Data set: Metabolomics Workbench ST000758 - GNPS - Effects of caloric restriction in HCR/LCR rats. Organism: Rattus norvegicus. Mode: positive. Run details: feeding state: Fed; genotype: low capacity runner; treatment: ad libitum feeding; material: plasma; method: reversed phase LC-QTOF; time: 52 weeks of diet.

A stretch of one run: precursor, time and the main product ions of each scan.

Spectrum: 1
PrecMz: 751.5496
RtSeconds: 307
ions:
  184.073: 5
  367.332: 5
  369.350: 15
  369.376: 4
  370.343: 4
  383.330: 80
  384.334: 13
  385.330: 4
  687.514: 4
  691.455: 6
  715.530: 4
  716.531: 7
  733.543: 3
  734.527: 4
  749.130: 3
  751.543: 100

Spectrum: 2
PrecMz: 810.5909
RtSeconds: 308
ions:
  184.072: 17
  792.584: 62
  810.591: 100

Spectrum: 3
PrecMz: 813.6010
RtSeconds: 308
ions:
  184.073: 21
  795.569: 100

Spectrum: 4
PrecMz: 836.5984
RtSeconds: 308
ions:
  184.072: 11
  818.571: 38
  836.587: 100

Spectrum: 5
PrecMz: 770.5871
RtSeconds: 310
ions:
  331.191: 11
  333.206: 6
  349.201: 21
  367.206: 14
  367.334: 96
  369.350: 100
  370.346: 6
  383.329: 55
  384.332: 19
  385.343: 16
  681.529: 9
  699.517: 5
  699.548: 5
  717.537: 60
  735.548: 66
  752.561: 10
  753.556: 44
  770.582: 81

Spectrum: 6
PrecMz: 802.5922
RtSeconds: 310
ions:
  184.073: 20
  784.577: 100
  802.586: 44

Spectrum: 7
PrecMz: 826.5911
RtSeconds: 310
ions:
  184.073: 19
  808.578: 100
  826.587: 53

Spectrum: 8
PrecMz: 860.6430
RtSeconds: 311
ions:
  184.072: 22
  369.349: 4
  531.361: 4
  784.580: 100
  801.514: 5
  801.566: 5
  802.591: 96
  842.556: 8
  842.603: 4
  843.581: 4
  860.631: 69

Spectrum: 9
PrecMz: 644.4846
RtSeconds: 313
ions:
  147.119: 5
  313.275: 4
  369.349: 100
  370.348: 7
  469.384: 5
  508.405: 9
  509.412: 8
  609.429: 5
  609.470: 7
  626.484: 4
  627.412: 6

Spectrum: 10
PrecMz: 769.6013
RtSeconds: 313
ions:
  347.184: 4
  365.197: 10
  366.195: 6
  367.334: 23
  368.337: 26
  369.349: 37
  370.353: 40
  383.329: 98
  384.333: 100
  385.341: 7
  478.318: 6
  590.481: 18
  698.516: 17
  709.415: 6
  716.529: 23
  734.537: 69
  751.547: 17
  752.551: 84

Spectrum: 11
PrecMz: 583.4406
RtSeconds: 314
ions:
  215.101: 22
  369.349: 96
  383.330: 37
  384.332: 89
  523.369: 6
  566.426: 42
  583.436: 100

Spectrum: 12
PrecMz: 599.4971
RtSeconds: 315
ions:
  161.132: 1
  171.116: 1
  203.181: 4
  262.230: 3
  286.250: 2
  313.265: 6
  313.280: 6
  336.262: 2
  369.349: 11
  370.352: 5
  383.331: 5
  386.365: 2
  506.356: 2
  546.456: 11
  558.341: 7
  564.472: 14
  581.425: 2
  599.496: 100

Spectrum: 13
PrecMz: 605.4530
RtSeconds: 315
ions:
  135.115: 12
  147.117: 8
  193.193: 4
  293.200: 10
  293.214: 16
  368.340: 6
  369.350: 65
  370.356: 100
  370.382: 6
  383.321: 10
  435.504: 6
  493.190: 7
  552.419: 12
  570.416: 5
  588.442: 10

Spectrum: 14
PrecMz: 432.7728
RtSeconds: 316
ions:
  86.098: 5
  125.000: 10
  184.067: 7
  245.238: 5
  323.230: 4
  333.171: 5
  339.171: 4
  341.178: 100
  359.189: 28
  423.766: 15
  432.777: 34

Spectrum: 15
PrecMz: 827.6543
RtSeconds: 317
ions:
  184.073: 19
  809.582: 100

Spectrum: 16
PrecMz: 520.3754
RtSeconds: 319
ions:
  108.050: 9
  119.085: 5
  133.100: 5
  147.116: 5
  152.040: 24
  161.130: 4
  175.147: 6
  243.222: 6
  249.266: 6
  351.286: 5
  369.315: 5
  369.351: 100
  386.346: 7
  387.352: 11
  485.387: 7
  503.307: 9
  503.365: 21
  520.370: 12

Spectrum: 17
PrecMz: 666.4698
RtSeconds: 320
ions:
  275.203: 5
  293.213: 23
  339.288: 24
  367.247: 18
  367.328: 4
  369.349: 8
  613.496: 4
  621.311: 5
  631.485: 100
  649.326: 6
  649.343: 5
  649.424: 5
  649.505: 9
  666.477: 42

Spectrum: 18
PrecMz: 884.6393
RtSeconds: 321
ions:
  184.072: 20
  808.578: 100
  826.590: 85
  866.618: 5

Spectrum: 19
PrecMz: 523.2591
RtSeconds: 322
ions:
  91.057: 2
  107.049: 8
  121.066: 2
  129.067: 4
  131.048: 2
  131.086: 7
  133.066: 2
  141.069: 3
  145.064: 4
  159.021: 11
  159.080: 43
  184.076: 2
  215.082: 8
  253.124: 3
  505.433: 2
  523.259: 100

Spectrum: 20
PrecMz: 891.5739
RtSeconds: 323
ions:
  219.174: 16
  260.161: 2
  346.175: 3
  362.173: 2
  363.175: 2
  524.263: 2
  525.282: 2
  552.402: 2
  564.338: 6
  580.337: 2
  581.341: 2
  596.401: 2
  686.381: 2
  742.425: 2
  743.450: 5
  782.509: 3
  799.508: 22
  891.582: 100

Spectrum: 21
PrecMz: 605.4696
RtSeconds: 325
ions:
  161.130: 3
  162.138: 3
  179.139: 3
  237.091: 5
  275.204: 4
  311.254: 3
  351.268: 4
  367.328: 8
  369.350: 29
  370.355: 33
  527.423: 8
  528.429: 4
  564.396: 12
  564.420: 15
  587.461: 35
  588.408: 3
  588.434: 10
  605.472: 100

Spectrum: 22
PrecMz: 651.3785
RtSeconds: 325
ions:
  159.078: 9
  231.073: 5
  253.121: 5
  309.185: 5
  335.251: 6
  337.273: 10
  338.279: 10
  369.352: 7
  370.354: 8
  383.329: 5
  595.316: 18
  598.487: 11
  615.478: 5
  616.495: 100
  651.371: 30
  651.388: 6

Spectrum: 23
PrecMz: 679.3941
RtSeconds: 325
ions:
  59.063: 4
  184.078: 2
  310.162: 1
  311.120: 2
  340.358: 17
  369.345: 1
  370.355: 3
  619.434: 3
  621.336: 5
  621.396: 1
  643.577: 1
  661.491: 3
  662.465: 2
  679.395: 100

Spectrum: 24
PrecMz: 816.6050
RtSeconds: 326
ions:
  184.072: 22
  369.350: 4
  798.594: 100
  816.599: 97

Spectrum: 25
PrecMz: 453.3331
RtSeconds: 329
ions:
  102.135: 1
  187.035: 22
  435.382: 5
  453.332: 100

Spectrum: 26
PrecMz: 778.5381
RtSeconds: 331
ions:
  184.073: 16
  281.049: 2
  343.015: 2
  355.069: 4
  356.068: 3
  357.069: 4
  371.098: 4
  372.101: 3
  373.097: 4
  429.088: 1
  431.082: 2
  445.117: 2
  446.121: 2
  447.111: 3
  505.107: 3
  743.191: 4
  761.539: 1
  778.535: 100

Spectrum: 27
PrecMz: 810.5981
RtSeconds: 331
ions:
  184.073: 16
  369.348: 5
  792.581: 43
  810.590: 100

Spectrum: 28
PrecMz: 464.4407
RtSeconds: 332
ions:
  165.091: 13
  429.370: 100
  447.346: 12

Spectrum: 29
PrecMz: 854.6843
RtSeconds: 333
ions:
  149.023: 7
  184.073: 20
  391.282: 52
  429.370: 12
  447.343: 10
  836.605: 100

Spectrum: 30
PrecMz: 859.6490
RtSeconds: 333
ions:
  184.073: 10
  369.350: 1
  413.264: 18
  413.308: 1
  469.323: 2
  469.362: 2
  801.560: 1
  824.564: 1
  841.540: 2
  841.571: 1
  841.642: 2
  859.652: 100

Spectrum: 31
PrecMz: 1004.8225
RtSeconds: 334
ions:
  369.349: 45
  540.436: 37
  558.446: 100
  614.464: 7
  951.674: 5

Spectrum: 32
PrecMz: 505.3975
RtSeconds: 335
ions:
  59.064: 46
  371.371: 4
  470.362: 9
  505.393: 100

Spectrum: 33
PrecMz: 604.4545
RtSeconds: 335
ions:
  147.119: 6
  369.351: 100
  370.353: 22
  527.413: 6
  528.412: 5
  528.438: 6
  604.447: 37

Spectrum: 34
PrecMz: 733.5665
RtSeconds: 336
ions:
  184.072: 63
  185.076: 20
  186.078: 16
  365.197: 4
  369.353: 21
  370.349: 4
  383.330: 100
  383.367: 5
  384.334: 11
  385.331: 4
  673.363: 8
  697.519: 19
  715.517: 13
  716.529: 10
  730.538: 5

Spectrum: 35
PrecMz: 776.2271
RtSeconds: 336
ions:
  184.075: 4
  223.064: 5
  266.999: 4
  281.048: 11
  297.080: 8
  341.015: 11
  355.069: 35
  371.099: 27
  429.086: 19
  445.116: 18
  503.101: 16
  519.141: 6
  593.451: 8
  717.451: 10
  741.187: 18
  741.526: 4
  758.565: 4
  776.225: 100

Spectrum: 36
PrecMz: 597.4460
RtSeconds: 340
ions:
  109.101: 4
  147.121: 7
  161.131: 5
  163.146: 5
  171.150: 5
  189.160: 18
  203.178: 7
  212.090: 7
  369.350: 100
  370.352: 5
  383.330: 22
  384.329: 13
  507.364: 14
  507.389: 23
  552.328: 9
  579.451: 29
  580.441: 12

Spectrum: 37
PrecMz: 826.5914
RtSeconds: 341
ions:
  184.073: 21
  808.577: 100
  826.587: 53

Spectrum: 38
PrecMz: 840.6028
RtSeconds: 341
ions:
  184.072: 15
  782.561: 4
  822.593: 63
  840.592: 100

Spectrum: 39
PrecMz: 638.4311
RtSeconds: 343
ions:
  88.112: 15
  279.114: 4
  369.350: 5
  453.119: 7
  509.177: 20
  565.242: 16
  585.490: 4
  603.490: 7
  621.307: 100
  638.430: 80

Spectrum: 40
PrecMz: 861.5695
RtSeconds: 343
ions:
  217.157: 7
  219.173: 47
  468.211: 9
  519.195: 14
  524.270: 27
  552.332: 6
  575.255: 14
  630.314: 7
  631.320: 39
  686.368: 5
  687.388: 17
  742.435: 5
  743.439: 14
  759.453: 5
  770.513: 16
  803.597: 7
  844.536: 15
  861.569: 100

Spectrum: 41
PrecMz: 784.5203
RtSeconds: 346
ions:
  184.073: 39
  219.174: 43
  367.334: 30
  369.350: 100
  381.189: 12
  383.328: 21
  399.199: 7
  731.517: 6
  749.530: 26
  766.552: 16
  767.541: 23

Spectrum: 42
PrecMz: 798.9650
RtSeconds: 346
ions:
  149.023: 31
  167.034: 9
  184.072: 19
  279.158: 14
  367.334: 7
  369.352: 29
  383.326: 6
  383.366: 4
  391.283: 100
  408.309: 6
  429.367: 8
  507.352: 5
  745.592: 4
  763.564: 9
  763.598: 8
  780.565: 40
  781.523: 5
  781.549: 7

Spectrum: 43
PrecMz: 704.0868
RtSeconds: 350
ions:
  125.000: 6
  184.073: 100
  185.076: 5
  685.558: 4

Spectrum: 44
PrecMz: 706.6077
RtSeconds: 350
ions:
  184.073: 100
  185.076: 43
  186.077: 35
  187.081: 5
  688.570: 6

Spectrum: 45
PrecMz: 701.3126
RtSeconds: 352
ions:
  59.066: 10
  120.084: 9
  125.004: 5
  175.130: 6
  184.075: 100
  199.120: 9
  203.170: 7
  339.286: 58
  369.342: 28
  370.345: 14
  370.365: 9
  383.327: 36
  384.328: 25
  384.349: 35
  385.347: 22
  666.515: 29
  684.482: 28
  695.186: 9

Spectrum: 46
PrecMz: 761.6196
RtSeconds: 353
ions:
  184.073: 26
  703.570: 100

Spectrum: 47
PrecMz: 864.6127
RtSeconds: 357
ions:
  184.074: 14
  804.507: 6
  806.562: 100
  846.598: 18
  864.609: 86

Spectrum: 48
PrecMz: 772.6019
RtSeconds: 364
ions:
  184.073: 19
  185.076: 5
  333.205: 7
  351.215: 6
  367.335: 8
  369.226: 5
  369.350: 100
  370.353: 7
  701.549: 7
  719.555: 32
  737.566: 12

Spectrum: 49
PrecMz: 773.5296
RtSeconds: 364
ions:
  184.072: 2
  333.202: 1
  334.207: 1
  351.213: 1
  352.218: 1
  368.341: 1
  369.349: 11
  370.352: 13
  405.186: 2
  557.431: 2
  577.385: 2
  579.396: 5
  702.551: 1
  720.562: 5
  738.572: 2
  755.502: 1
  755.530: 1
  773.530: 100

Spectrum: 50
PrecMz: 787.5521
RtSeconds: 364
ions:
  184.073: 24
  365.189: 16
  366.197: 7
  367.334: 22
  368.337: 20
  369.349: 93
  370.354: 100
  383.186: 12
  401.202: 18
  419.221: 6
  716.516: 5
  727.573: 8
  729.578: 6
  734.539: 20
  752.544: 24
  769.529: 8
  769.565: 8
  770.550: 21

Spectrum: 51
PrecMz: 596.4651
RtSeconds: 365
ions:
  227.103: 4
  369.349: 78
  385.348: 3
  536.405: 6
  561.425: 4
  578.452: 7
  579.438: 11
  596.461: 100

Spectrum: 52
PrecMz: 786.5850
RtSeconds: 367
ions:
  184.074: 5
  347.187: 3
  365.196: 4
  367.334: 11
  369.350: 62
  370.354: 3
  383.204: 3
  385.344: 3
  401.210: 3
  733.536: 5
  751.545: 7
  768.572: 3
  769.549: 8
  786.583: 100

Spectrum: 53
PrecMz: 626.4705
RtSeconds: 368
ions:
  161.132: 6
  225.045: 5
  279.231: 6
  281.057: 7
  313.271: 14
  339.285: 6
  353.262: 9
  355.071: 14
  369.349: 100
  370.353: 9
  371.100: 19
  429.079: 8
  445.119: 6
  591.423: 6
  591.493: 52
  609.443: 6
  609.495: 7
  626.473: 51

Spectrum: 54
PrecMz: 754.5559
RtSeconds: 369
ions:
  146.981: 5
  333.203: 4
  351.217: 6
  367.334: 100
  369.349: 39
  370.351: 7
  383.328: 19
  384.332: 9
  385.342: 12
  549.484: 11
  571.469: 25
  695.455: 39
  701.546: 9
  719.560: 20
  737.556: 10

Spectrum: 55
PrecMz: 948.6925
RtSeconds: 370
ions:
  367.200: 4
  369.352: 4
  391.286: 4
  534.282: 10
  575.492: 4
  589.482: 4
  606.282: 5
  657.422: 6
  659.458: 4
  862.524: 8
  888.553: 23
  895.661: 13
  904.549: 10
  906.579: 12
  913.651: 7
  913.683: 6
  931.676: 6
  948.698: 100

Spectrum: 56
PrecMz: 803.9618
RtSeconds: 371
ions:
  184.072: 44
  369.352: 6
  370.353: 7
  621.482: 6
  745.466: 5
  758.564: 4
  782.561: 83
  783.565: 100
  784.568: 19

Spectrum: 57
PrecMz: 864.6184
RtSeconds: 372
ions:
  184.073: 11
  806.562: 100
  846.627: 7
  864.618: 31

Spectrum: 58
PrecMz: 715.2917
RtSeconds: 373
ions:
  184.076: 21
  311.154: 6
  333.201: 6
  347.188: 6
  368.335: 15
  369.350: 53
  370.354: 9
  383.330: 100
  398.383: 16
  600.518: 13
  662.512: 11
  697.505: 9

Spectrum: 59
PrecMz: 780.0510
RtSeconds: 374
ions:
  184.073: 49
  185.076: 6
  758.564: 76
  759.567: 100
  760.571: 40

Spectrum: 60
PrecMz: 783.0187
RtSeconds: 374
ions:
  86.098: 4
  125.000: 10
  184.073: 100
  184.962: 6
  185.074: 7
  496.336: 5
  780.052: 12
